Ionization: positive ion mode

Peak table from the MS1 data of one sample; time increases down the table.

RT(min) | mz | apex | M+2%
17.28 | 234.964 | 1.2e1 | -
17.28 | 624.632 | 3.5e1 | -
17.28 | 540.545 | 3.3e1 | -
17.28 | 551.524 | 2.4e1 | -
17.28 | 589.530 | 2.4e1 | -
17.28 | 103.960 | 1.9e1 | -
17.28 | 556.565 | 1.6e1 | -
17.28 | 657.602 | 1.3e1 | -
17.29 | 648.623 | 3.4e1 | -
17.29 | 556.573 | 2.2e1 | -
17.29 | 659.637 | 1.1e1 | -
17.30 | 596.603 | 3.4e1 | -
17.30 | 569.576 | 2.2e1 | -
17.31 | 675.648 | 1.9e1 | -
17.31 | 304.968 | 1.2e1 | -
17.32 | 536.511 | 3.8e1 | -
17.32 | 582.589 | 3.6e1 | -
17.32 | 650.659 | 3.1e1 | -
17.32 | 652.677 | 3.0e1 | -
17.32 | 591.555 | 2.4e1 | -
17.32 | 658.622 | 2.2e1 | -
17.32 | 692.695 | 1.9e1 | -
17.32 | 378.341 | 7.1e0 | -
17.33 | 633.627 | 1.6e1 | -
17.33 | 572.489 | 1.5e1 | -
17.33 | 718.689 | 1.3e1 | -
17.33 | 111.021 | 1.2e1 | -
17.33 | 107.966 | 9.1e0 | -
17.33 | 377.319 | 7.1e0 | -
17.33 | 385.292 | 6.1e0 | -
17.34 | 618.580 | 3.4e1 | -
17.34 | 554.556 | 3.0e1 | -
17.34 | 265.962 | 2.7e1 | -
17.34 | 631.583 | 1.7e1 | -
17.34 | 597.622 | 1.6e1 | -
17.34 | 478.438 | 1.1e1 | -
17.34 | 228.194 | 8.1e0 | -
17.34 | 537.509 | 2.1e1 | -
17.34 | 623.623 | 2.0e1 | -
17.34 | 651.675 | 1.7e1 | -
17.34 | 326.884 | 1.4e1 | -
17.34 | 511.509 | 1.4e1 | -
17.34 | 147.932 | 9.1e0 | -
17.35 | 581.584 | 2.8e1 | -
17.35 | 158.964 | 2.3e1 | -
17.35 | 633.610 | 2.1e1 | -
17.35 | 525.512 | 1.7e1 | -
17.35 | 498.504 | 1.5e1 | -
17.36 | 102.088 | 1.5e1 | -
17.36 | 170.097 | 1.2e1 | -
17.37 | 590.551 | 3.7e1 | -
17.37 | 616.586 | 2.6e1 | -
17.38 | 576.541 | 3.2e1 | -
17.38 | 548.515 | 3.0e1 | -
17.38 | 549.515 | 1.9e1 | -
17.38 | 521.480 | 1.6e1 | -
17.39 | 538.534 | 3.4e1 | -
17.39 | 674.669 | 2.5e1 | -
17.39 | 702.671 | 2.0e1 | -
17.39 | 718.709 | 1.8e1 | -
17.39 | 506.479 | 1.5e1 | -
17.39 | 526.424 | 1.4e1 | -
17.39 | 570.468 | 2.6e1 | -
17.39 | 645.603 | 2.5e1 | -
17.39 | 103.954 | 2.2e1 | -
17.39 | 601.532 | 2.2e1 | -
17.39 | 706.722 | 1.7e1 | -
17.39 | 331.217 | 1.6e1 | -
17.39 | 124.086 | 1.5e1 | -
17.39 | 525.518 | 1.4e1 | -
17.39 | 393.294 | 1.3e1 | -
17.40 | 526.529 | 2.8e1 | -
17.40 | 559.495 | 1.7e1 | -
17.40 | 555.563 | 1.5e1 | -
17.40 | 149.933 | 1.4e1 | -
17.40 | 259.147 | 1.3e1 | -
17.40 | 197.980 | 1.0e1 | -
17.40 | 480.474 | 6.1e0 | -
17.41 | 660.634 | 3.4e1 | -
17.41 | 630.593 | 3.2e1 | -
17.41 | 618.591 | 2.9e1 | -
17.41 | 494.475 | 1.3e1 | -
17.41 | 257.134 | 1.1e1 | -
17.41 | 107.966 | 8.1e0 | -
17.42 | 554.553 | 3.1e1 | -
17.42 | 399.308 | 3.0e1 | -
17.42 | 355.287 | 2.7e1 | -
17.42 | 577.529 | 2.5e1 | -
17.42 | 546.499 | 1.8e1 | -
17.42 | 520.493 | 1.8e1 | -
17.42 | 649.526 | 7.9e0 | -
17.43 | 265.967 | 3.3e1 | -
17.43 | 579.543 | 2.7e1 | -
17.44 | 561.503 | 1.9e1 | -
17.44 | 670.635 | 1.6e1 | -
17.44 | 173.071 | 1.2e1 | -
17.45 | 550.520 | 3.3e1 | -
17.45 | 548.505 | 3.0e1 | -
17.45 | 664.651 | 3.0e1 | -
17.45 | 658.627 | 2.6e1 | -
17.45 | 600.542 | 1.9e1 | -
17.45 | 250.178 | 1.4e1 | -
17.45 | 514.544 | 1.4e1 | -
17.45 | 634.612 | 3.8e1 | -
17.45 | 443.334 | 3.0e1 | -
17.45 | 215.128 | 2.8e1 | -
17.45 | 686.642 | 2.0e1 | -
17.45 | 475.391 | 6.1e0 | -
17.46 | 696.636 | 1.2e1 | -
17.48 | 624.642 | 3.7e1 | -
17.48 | 182.190 | 3.4e1 | -
17.48 | 674.653 | 2.7e1 | -
17.48 | 676.679 | 2.2e1 | -
17.48 | 359.233 | 1.7e1 | -
17.48 | 301.153 | 8.1e0 | -
17.49 | 540.554 | 3.2e1 | -
17.49 | 595.598 | 2.7e1 | -
17.49 | 614.521 | 1.7e1 | -
17.49 | 730.720 | 1.5e1 | -
17.49 | 528.553 | 1.4e1 | -
17.50 | 569.582 | 1.9e1 | -
17.50 | 124.090 | 1.1e1 | -
17.50 | 507.454 | 9.1e0 | -
17.50 | 582.585 | 3.2e1 | -
17.50 | 567.567 | 2.5e1 | -
17.50 | 556.588 | 1.2e1 | -
17.52 | 646.625 | 3.5e1 | -
17.52 | 677.683 | 1.4e1 | -
17.52 | 506.462 | 1.4e1 | -
17.53 | 582.595 | 3.5e1 | -
17.53 | 604.566 | 3.4e1 | -
17.53 | 229.146 | 1.8e1 | -
17.53 | 102.090 | 1.8e1 | -
17.54 | 566.569 | 3.6e1 | -
17.54 | 560.516 | 2.2e1 | -
17.54 | 520.482 | 2.1e1 | -
17.54 | 718.692 | 1.8e1 | -
17.54 | 331.223 | 1.5e1 | -
17.54 | 508.483 | 1.5e1 | -
17.54 | 234.964 | 1.3e1 | -
17.55 | 567.554 | 2.1e1 | -
17.55 | 259.154 | 1.9e1 | -
17.55 | 147.934 | 1.6e1 | -
17.55 | 482.824 | 7.1e0 | -
17.56 | 182.193 | 3.9e1 | -
17.56 | 588.546 | 2.9e1 | -
17.56 | 570.450 | 1.5e1 | -
17.56 | 535.478 | 1.5e1 | -
17.56 | 654.677 | 1.2e1 | -
17.56 | 611.511 | 1.0e1 | -
17.56 | 618.589 | 3.7e1 | -
17.56 | 578.563 | 3.7e1 | -
17.56 | 631.597 | 2.7e1 | -
17.56 | 652.666 | 2.6e1 | -
17.56 | 614.549 | 2.2e1 | -
17.56 | 149.930 | 1.8e1 | -
17.56 | 657.618 | 1.5e1 | -
17.56 | 250.177 | 1.4e1 | -
17.56 | 597.506 | 1.2e1 | -
17.56 | 732.752 | 1.1e1 | -
17.56 | 170.094 | 9.1e0 | -
17.56 | 111.019 | 8.1e0 | -
17.57 | 676.662 | 2.9e1 | -
17.57 | 112.088 | 2.2e1 | -
17.57 | 510.486 | 2.1e1 | -
17.57 | 598.619 | 1.4e1 | -
17.58 | 182.191 | 3.9e1 | -
17.58 | 413.269 | 3.3e1 | -
17.58 | 217.105 | 3.3e1 | -
17.58 | 215.122 | 2.6e1 | -
17.58 | 602.554 | 2.5e1 | -
17.58 | 579.549 | 2.2e1 | -
17.58 | 112.083 | 1.8e1 | -
17.59 | 339.341 | 2.1e1 | -
17.59 | 586.529 | 1.8e1 | -
17.60 | 145.985 | 3.7e1 | -
17.60 | 359.239 | 1.8e1 | -
17.60 | 147.985 | 1.6e1 | -
17.60 | 107.971 | 8.1e0 | -
17.61 | 616.579 | 2.7e1 | -
17.61 | 635.612 | 1.9e1 | -
17.61 | 630.745 | 1.5e1 | -
17.61 | 173.071 | 7.1e0 | -
17.61 | 129.988 | 3.1e1 | -
17.61 | 551.515 | 3.0e1 | -
17.61 | 413.263 | 2.6e1 | -
17.61 | 232.011 | 1.3e1 | -
17.61 | 639.552 | 1.0e1 | -
17.62 | 601.529 | 2.3e1 | -
17.62 | 678.668 | 2.3e1 | -
17.62 | 573.504 | 1.8e1 | -
17.62 | 102.094 | 1.3e1 | -
17.62 | 750.755 | 9.9e0 | -
17.63 | 650.666 | 3.4e1 | -
17.63 | 562.527 | 3.3e1 | -
17.63 | 520.468 | 2.2e1 | -
17.63 | 603.554 | 2.1e1 | -
17.64 | 469.921 | 3.4e1 | -
17.64 | 462.849 | 1.6e1 | -
17.64 | 741.865 | 1.6e1 | -
17.64 | 569.575 | 1.5e1 | -
17.65 | 401.935 | 3.5e1 | -
17.65 | 648.641 | 3.5e1 | -
17.65 | 588.543 | 3.3e1 | -
17.65 | 690.673 | 3.1e1 | -
17.65 | 406.330 | 2.0e1 | -
17.65 | 802.775 | 2.0e1 | -
17.65 | 661.644 | 1.7e1 | -
17.65 | 523.484 | 1.7e1 | -
17.65 | 542.537 | 1.5e1 | -
17.66 | 630.580 | 3.4e1 | -
17.66 | 561.515 | 1.8e1 | -
17.66 | 558.490 | 1.7e1 | -
17.67 | 498.900 | 3.7e1 | -
17.67 | 145.982 | 3.1e1 | -
17.67 | 537.904 | 3.0e1 | -
17.67 | 652.655 | 3.0e1 | -
17.67 | 540.545 | 2.7e1 | -
17.67 | 559.485 | 2.2e1 | -
17.67 | 675.676 | 1.6e1 | -
17.67 | 173.078 | 6.5e0 | -
17.67 | 560.495 | 2.8e1 | -
17.67 | 537.502 | 2.4e1 | -
17.67 | 521.468 | 2.3e1 | -
17.68 | 469.928 | 3.3e1 | -
17.68 | 609.611 | 2.8e1 | -
17.68 | 574.516 | 2.8e1 | -
17.69 | 538.536 | 3.5e1 | -
17.69 | 607.590 | 2.7e1 | -
17.69 | 326.875 | 1.6e1 | -
17.69 | 259.152 | 1.5e1 | -
17.70 | 676.682 | 2.8e1 | -
17.70 | 619.596 | 2.7e1 | -
17.70 | 587.514 | 2.4e1 | -
17.70 | 659.623 | 1.6e1 | -
17.70 | 625.532 | 1.4e1 | -
17.70 | 124.087 | 1.2e1 | -
17.70 | 613.530 | 1.2e1 | -
17.70 | 149.930 | 1.1e1 | -
17.71 | 610.621 | 3.6e1 | -
17.71 | 157.087 | 1.2e1 | -
17.72 | 596.594 | 3.4e1 | -
17.72 | 616.567 | 2.6e1 | -
17.72 | 525.518 | 2.4e1 | -
17.72 | 530.829 | 1.9e1 | -
17.72 | 766.748 | 1.6e1 | -
17.72 | 632.605 | 3.6e1 | -
17.72 | 526.527 | 2.7e1 | -
17.72 | 546.491 | 2.5e1 | -
17.72 | 692.700 | 2.4e1 | -
17.72 | 628.561 | 2.3e1 | -
17.72 | 653.677 | 1.4e1 | -
17.73 | 540.554 | 3.3e1 | -
17.73 | 688.660 | 2.2e1 | -
17.73 | 545.467 | 2.1e1 | -
17.73 | 520.491 | 1.6e1 | -
17.74 | 590.559 | 3.5e1 | -
17.74 | 574.523 | 2.5e1 | -
17.74 | 498.907 | 1.9e1 | -
17.74 | 197.979 | 1.5e1 | -
17.75 | 550.523 | 3.6e1 | -
17.75 | 565.544 | 3.0e1 | -
17.75 | 672.633 | 2.8e1 | -
17.75 | 522.492 | 2.1e1 | -
17.76 | 577.536 | 3.0e1 | -
17.76 | 535.499 | 2.3e1 | -
17.76 | 518.473 | 1.5e1 | -
17.76 | 661.662 | 1.4e1 | -
17.77 | 549.519 | 3.5e1 | -
17.77 | 595.593 | 2.9e1 | -
17.77 | 588.536 | 2.8e1 | -
17.77 | 509.471 | 1.9e1 | -
17.77 | 536.518 | 3.2e1 | -
17.77 | 635.619 | 3.1e1 | -
17.77 | 554.566 | 3.1e1 | -
17.77 | 570.581 | 2.2e1 | -
17.79 | 633.616 | 2.4e1 | -
17.80 | 484.822 | 2.9e1 | -
17.80 | 611.651 | 2.0e1 | -
17.82 | 201.978 | 3.3e1 | -
17.83 | 158.006 | 3.7e1 | -
17.84 | 520.716 | 3.5e1 | -
17.84 | 163.989 | 2.4e1 | -
17.84 | 124.959 | 2.1e1 | -
17.85 | 339.815 | 1.5e1 | -
17.86 | 117.949 | 3.2e1 | -
17.86 | 178.992 | 2.4e1 | -
17.87 | 521.704 | 1.6e1 | -
17.87 | 620.634 | 1.5e1 | -
17.88 | 283.910 | 3.5e1 | -
17.88 | 217.864 | 1.8e1 | -
17.88 | 214.886 | 1.7e1 | -
17.88 | 166.981 | 1.6e1 | -
17.88 | 291.861 | 1.4e1 | -
17.88 | 133.931 | 3.4e1 | -
17.88 | 214.891 | 2.0e1 | -
17.88 | 447.717 | 9.8e0 | -
17.89 | 393.769 | 1.1e1 | -
17.90 | 131.972 | 1.9e1 | -
17.91 | 110.521 | 3.0e1 | -
17.91 | 434.706 | 2.8e1 | -
17.91 | 113.015 | 1.3e1 | -
17.92 | 180.990 | 1.8e1 | -
17.93 | 153.001 | 1.9e1 | -
17.94 | 126.964 | 3.1e1 | -
17.94 | 146.974 | 2.4e1 | -
17.94 | 143.958 | 3.6e1 | -
17.94 | 187.965 | 1.9e1 | -
17.94 | 247.871 | 1.5e1 | -
17.94 | 195.996 | 1.1e1 | -
17.94 | 284.897 | 7.1e0 | -
17.95 | 155.982 | 2.4e1 | -
17.96 | 176.969 | 1.7e1 | -
17.96 | 138.966 | 1.6e1 | -
17.96 | 148.471 | 1.4e1 | -
17.96 | 136.460 | 1.2e1 | -
17.96 | 337.838 | 5.1e0 | -
17.97 | 117.936 | 3.4e1 | -
17.97 | 187.961 | 1.9e1 | -
17.97 | 127.455 | 1.6e1 | -
17.98 | 140.958 | 2.6e1 | -
17.98 | 185.918 | 1.6e1 | -
17.98 | 111.517 | 1.1e1 | -
17.98 | 125.467 | 8.1e0 | -
17.99 | 110.519 | 3.7e1 | -
17.99 | 109.023 | 1.8e1 | -
17.99 | 144.984 | 2.9e1 | -
17.99 | 127.963 | 1.8e1 | -
17.99 | 521.719 | 1.0e1 | -
17.99 | 346.799 | 9.1e0 | -
18.00 | 184.974 | 3.3e1 | -
18.00 | 358.814 | 1.0e1 | -
18.01 | 160.966 | 1.8e1 | -
18.01 | 642.638 | 1.8e1 | -
18.01 | 238.368 | 1.7e1 | -
18.01 | 206.433 | 1.1e1 | -
18.01 | 102.014 | 7.7e0 | -
18.02 | 244.385 | 7.1e0 | -
18.02 | 208.418 | 7.1e0 | -
18.03 | 129.955 | 1.5e1 | -
18.03 | 100.015 | 1.2e1 | -
18.03 | 375.799 | 1.2e1 | -
18.03 | 193.928 | 9.1e0 | -
18.03 | 214.906 | 7.1e0 | -
18.04 | 480.711 | 3.7e1 | -
18.04 | 276.891 | 3.2e1 | -
18.04 | 495.808 | 8.1e0 | -
18.04 | 508.734 | 6.1e0 | -
18.05 | 244.871 | 2.8e1 | -
18.05 | 300.881 | 1.5e1 | -
18.05 | 218.873 | 1.3e1 | -
18.05 | 509.721 | 3.4e1 | -
18.05 | 597.636 | 2.1e1 | -
18.05 | 297.893 | 1.3e1 | -
18.05 | 632.622 | 6.1e0 | -
18.06 | 125.475 | 8.1e0 | -
18.07 | 100.011 | 7.4e0 | -
18.07 | 110.973 | 4.4e0 | -
18.08 | 285.894 | 2.3e1 | -
18.08 | 185.913 | 9.9e0 | -
18.08 | 134.473 | 9.1e0 | -
18.08 | 507.738 | 8.1e0 | -
18.09 | 276.897 | 3.2e1 | -
18.09 | 242.887 | 1.2e1 | -
18.09 | 146.971 | 1.2e1 | -
18.10 | 171.996 | 3.3e1 | -
18.10 | 359.812 | 7.1e0 | -
18.11 | 406.793 | 2.2e1 | -
18.11 | 481.722 | 1.6e1 | -
18.12 | 276.902 | 3.1e1 | -
18.12 | 289.898 | 1.3e1 | -
18.12 | 105.960 | 4.2e0 | -
18.13 | 156.965 | 3.0e1 | -
18.13 | 169.983 | 1.8e1 | -
18.14 | 112.019 | 2.6e1 | -
18.14 | 109.026 | 8.1e0 | -
18.14 | 141.852 | 7.1e0 | -
18.15 | 234.946 | 9.0e0 | -
18.15 | 148.470 | 7.1e0 | -
18.15 | 507.715 | 7.1e0 | -
18.15 | 114.411 | 5.1e0 | -
18.16 | 303.886 | 3.7e1 | -
18.16 | 169.974 | 1.5e1 | -
18.16 | 330.793 | 9.1e0 | -
18.16 | 316.804 | 9.1e0 | -
18.16 | 412.773 | 6.7e0 | -
18.16 | 296.870 | 9.1e0 | -
18.16 | 129.957 | 8.1e0 | -
18.16 | 101.963 | 7.1e0 | -
18.16 | 165.983 | 7.1e0 | -
18.17 | 272.869 | 4.1e0 | -
18.17 | 109.962 | 3.0e0 | -
18.19 | 256.887 | 2.9e1 | -
18.19 | 149.951 | 1.9e1 | -
18.21 | 218.873 | 1.6e1 | -
18.21 | 261.880 | 1.3e1 | -
18.21 | 137.965 | 9.2e0 | -
18.22 | 242.893 | 1.3e1 | -
18.22 | 100.932 | 9.4e0 | -
18.23 | 108.964 | 9.1e0 | -
